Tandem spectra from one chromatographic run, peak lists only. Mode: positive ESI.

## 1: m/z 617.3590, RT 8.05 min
(210.1277,16),
(211.1331,100),
(212.1378,16),
(477.9831,3),
(540.0101,7)

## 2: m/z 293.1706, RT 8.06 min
(94.0738,5),
(98.9654,5),
(116.9718,4),
(154.0710,5),
(156.0082,4),
(175.1025,4),
(181.0907,6),
(194.0965,5),
(196.1125,46),
(197.1182,100),
(198.1192,15),
(205.0801,6),
(210.1267,12),
(211.1337,27),
(212.1333,8),
(250.1264,5),
(263.1105,11),
(264.1264,14)

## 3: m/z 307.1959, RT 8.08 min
(107.0851,5),
(167.0822,5),
(168.0891,6),
(181.0882,4),
(196.1103,39),
(197.1175,100),
(198.1210,15),
(200.8575,4),
(210.1260,14),
(211.1339,57),
(212.1389,11),
(218.8699,9),
(219.8726,4),
(249.1011,6),
(250.1073,5),
(263.1180,4),
(264.1234,19),
(265.1338,23)

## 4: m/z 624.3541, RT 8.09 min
(210.1269,7),
(211.1339,93),
(212.1375,13),
(393.9701,3),
(455.9889,4),
(475.9961,3),
(477.9887,6),
(540.0051,17),
(541.0078,2),
(558.0178,4),
(622.0292,100)

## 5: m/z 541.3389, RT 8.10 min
(196.1102,2),
(197.1188,22),
(198.1209,7),
(210.1262,8),
(211.1341,100),
(212.1388,14),
(268.2041,4),
(483.2646,6),
(484.2689,20),
(485.2740,6),
(486.2807,2),
(541.3388,15)

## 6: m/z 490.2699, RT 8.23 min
(149.0985,5),
(195.1010,6),
(197.1177,17),
(210.1266,13),
(211.1345,100),
(212.1383,21),
(248.8997,4),
(268.9450,5),
(286.9489,4),
(307.1204,5),
(346.1900,7),
(353.1956,5),
(353.6999,10),
(363.1668,4),
(419.2368,5),
(436.2530,5),
(487.3665,6),
(488.3757,5)

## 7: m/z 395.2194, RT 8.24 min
(116.9708,18),
(130.9995,18),
(142.9997,15),
(145.0139,18),
(148.9611,22),
(158.9956,20),
(170.9951,28),
(173.0111,40),
(174.9900,100),
(176.9843,16),
(177.0059,20),
(181.0526,21),
(185.0088,31),
(189.0067,67),
(191.0030,23),
(199.0246,17),
(203.0197,25),
(367.2004,23)

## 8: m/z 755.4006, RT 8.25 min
(182.1062,17),
(183.1130,24),
(184.1163,3),
(212.1179,12),
(213.1239,55),
(214.1278,8),
(326.1495,3),
(467.2433,17),
(468.2500,100),
(469.2526,33),
(470.2579,5)

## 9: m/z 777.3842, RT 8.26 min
(177.0470,1),
(182.1047,1),
(197.1171,2),
(211.1338,2),
(213.1242,1),
(257.1542,1),
(289.1494,1),
(442.0142,1),
(442.3432,1),
(468.2558,1),
(469.2575,1),
(470.2539,1),
(472.3674,1),
(523.2459,1),
(774.4980,1),
(775.3684,1),
(775.4122,1),
(777.3835,100)

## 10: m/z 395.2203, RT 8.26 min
(116.9701,20),
(130.9997,25),
(148.9612,46),
(156.9803,17),
(157.0183,17),
(158.9968,19),
(167.0371,19),
(170.9947,33),
(173.0106,23),
(174.9891,100),
(176.9861,33),
(177.0047,40),
(181.0518,18),
(185.0090,23),
(189.0058,86),
(191.0200,20),
(199.0238,15),
(203.0218,28)

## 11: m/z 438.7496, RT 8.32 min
(81.0725,3),
(136.0821,3),
(194.0979,9),
(195.1038,4),
(204.9581,3),
(209.1187,34),
(210.1276,23),
(211.1349,100),
(212.1368,20),
(213.1445,4),
(236.1055,5),
(237.1123,26),
(238.1146,5),
(239.1301,3),
(305.1764,5),
(319.1891,5),
(337.1940,3),
(414.1908,6)

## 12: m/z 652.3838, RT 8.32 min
(176.0780,2),
(183.1040,3),
(197.1158,6),
(198.1244,2),
(210.1281,15),
(211.1335,100),
(212.1388,20),
(263.0566,2),
(649.4211,3)

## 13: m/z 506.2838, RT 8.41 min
(166.0759,2),
(195.1062,3),
(196.1114,4),
(197.1186,37),
(198.1215,5),
(210.1263,15),
(211.1343,100),
(212.1378,20),
(283.1539,3),
(495.2715,2),
(496.2694,17),
(497.2733,7)

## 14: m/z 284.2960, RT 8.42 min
(107.0888,8),
(115.9648,11),
(174.8639,11),
(192.8731,14),
(194.8716,10),
(210.8806,23),
(212.8840,10),
(219.8838,8),
(220.8651,9),
(228.8947,37),
(233.8974,9),
(235.8965,13),
(238.8744,11),
(246.9084,21),
(248.9054,15),
(253.9091,13),
(256.8869,12),
(284.2935,100)

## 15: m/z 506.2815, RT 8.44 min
(107.1137,3),
(147.1234,3),
(196.1116,5),
(197.1184,46),
(198.0906,2),
(198.1209,5),
(210.1275,19),
(211.1338,100),
(212.1385,21),
(214.1786,3),
(232.9521,2),
(242.1066,2),
(363.2175,3),
(393.0512,2),
(442.2551,3),
(496.2762,13),
(497.2755,5),
(498.2856,5)

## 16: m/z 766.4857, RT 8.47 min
(183.1017,6),
(185.1121,3),
(197.1185,10),
(279.2006,9),
(336.2035,3),
(350.2086,3),
(351.2187,8),
(493.3532,6),
(551.3258,8),
(552.3320,100),
(553.3363,34),
(554.3407,4),
(566.3522,5),
(567.3396,3),
(610.3409,6),
(624.3505,17),
(625.3609,5),
(766.4807,3)

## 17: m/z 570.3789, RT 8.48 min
(93.0700,3),
(131.0866,3),
(196.1142,8),
(197.1171,48),
(198.1193,11),
(210.1282,16),
(211.1340,100),
(212.1364,22),
(233.8989,2),
(262.9099,2),
(270.9066,3),
(291.2422,3),
(297.0388,2),
(434.2900,3),
(444.2766,3),
(551.3853,3),
(555.3574,3),
(570.3772,40)

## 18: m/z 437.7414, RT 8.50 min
(195.1030,5),
(196.1073,2),
(210.1283,7),
(211.1342,100),
(212.1363,17),
(234.0921,3),
(235.0979,52),
(236.1016,10),
(237.1122,8),
(267.1240,2),
(277.1088,2),
(317.1729,3),
(345.1728,7),
(346.1743,3),
(380.1511,3)

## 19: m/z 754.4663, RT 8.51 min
(164.1423,6),
(170.1015,5),
(183.1029,9),
(211.1335,100),
(212.1365,47),
(249.1494,5),
(322.8058,5),
(403.8024,6),
(412.2486,6),
(413.2560,4),
(440.2335,8),
(441.2842,4),
(458.2507,9),
(620.5515,4),
(622.0162,5),
(623.3300,16),
(624.8798,5),
(754.4678,35)

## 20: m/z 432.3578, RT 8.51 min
(129.0773,6),
(150.0681,26),
(151.0750,100),
(152.0832,14),
(174.1069,6),
(175.0071,6),
(189.0908,6),
(191.1081,17),
(199.0358,6),
(205.1231,6),
(217.1251,6),
(284.7659,6),
(293.8411,5),
(371.7001,6),
(395.7361,6),
(414.3519,37),
(415.3525,6),
(416.3420,10)

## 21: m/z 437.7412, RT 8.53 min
(207.1026,3),
(210.1283,7),
(211.1339,100),
(212.1372,16),
(234.0923,5),
(235.0973,51),
(236.1008,11),
(237.1106,4),
(345.1720,2),
(380.1491,3)

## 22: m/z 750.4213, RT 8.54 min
(183.1014,3),
(194.9431,2),
(196.1073,2),
(197.1218,3),
(210.1288,15),
(211.1337,100),
(212.1385,11),
(259.0305,2),
(292.2486,3),
(412.2571,8),
(440.2521,3),
(444.2415,2),
(458.2578,6),
(484.2386,3),
(622.3373,7),
(623.3362,3),
(709.3743,3),
(750.4159,3)

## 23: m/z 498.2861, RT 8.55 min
(192.1016,32),
(193.1030,3),
(197.1161,3),
(210.1281,10),
(211.1339,100),
(212.1381,12),
(328.1967,4),
(329.2007,2),
(335.2119,3),
(336.2183,2),
(356.1833,2),
(438.2618,25),
(439.2738,7)

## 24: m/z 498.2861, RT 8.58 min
(192.1041,18),
(197.1223,2),
(209.1171,3),
(210.1279,9),
(211.1330,100),
(212.1372,10),
(213.1346,3),
(317.1785,2),
(328.1888,2),
(335.2130,43),
(336.2137,6),
(345.1671,3),
(437.2507,2),
(438.2628,19),
(439.2728,6)

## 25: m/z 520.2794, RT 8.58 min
(210.1289,10),
(211.1341,100),
(212.1361,16)

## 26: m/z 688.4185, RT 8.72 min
(131.0867,4),
(138.1327,4),
(184.0723,41),
(196.1110,6),
(197.1181,100),
(197.1859,4),
(198.1218,23),
(204.0892,3),
(211.1330,5),
(219.1739,56),
(220.1778,7),
(236.8913,4),
(264.2738,5),
(307.8153,5),
(469.2534,5),
(470.2558,17),
(482.2574,3),
(543.6153,3)

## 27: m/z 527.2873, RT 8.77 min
(94.9562,7),
(147.1168,10),
(161.1388,6),
(165.0936,6),
(181.0910,7),
(184.8918,9),
(191.0643,10),
(210.1301,16),
(211.1342,100),
(212.1337,11),
(234.1195,7),
(268.9180,7),
(278.8567,6),
(285.8999,8),
(395.7481,7),
(407.8172,6),
(426.6854,6),
(430.7119,7)

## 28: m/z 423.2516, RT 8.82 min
(116.9729,21),
(156.9811,16),
(158.9946,18),
(167.0366,16),
(170.9974,37),
(174.9912,65),
(175.9946,16),
(176.9872,26),
(177.0065,40),
(185.0122,18),
(187.0228,22),
(189.0058,100),
(191.0117,31),
(195.0664,17),
(199.0270,44),
(203.0200,41),
(213.0393,18),
(395.2278,39)

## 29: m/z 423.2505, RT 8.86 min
(145.0158,24),
(148.9633,21),
(161.0060,26),
(165.0887,23),
(167.0351,31),
(170.9949,37),
(173.0128,33),
(174.9905,100),
(175.9896,19),
(176.9853,24),
(177.0053,54),
(189.0049,92),
(191.0014,39),
(203.0207,31),
(205.0209,20),
(213.0379,19),
(341.2029,22),
(395.2289,31)

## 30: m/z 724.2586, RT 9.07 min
(101.0704,3),
(415.1130,2),
(433.1245,2),
(627.1713,2),
(667.1946,7),
(669.1998,3),
(683.2321,100),
(684.2357,39),
(685.2305,45),
(686.2318,12)

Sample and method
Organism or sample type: Mus musculus
Instrument: impact
Health: healthy
Material: caecum tissue
Extract: methanol-water (1:1)
Method: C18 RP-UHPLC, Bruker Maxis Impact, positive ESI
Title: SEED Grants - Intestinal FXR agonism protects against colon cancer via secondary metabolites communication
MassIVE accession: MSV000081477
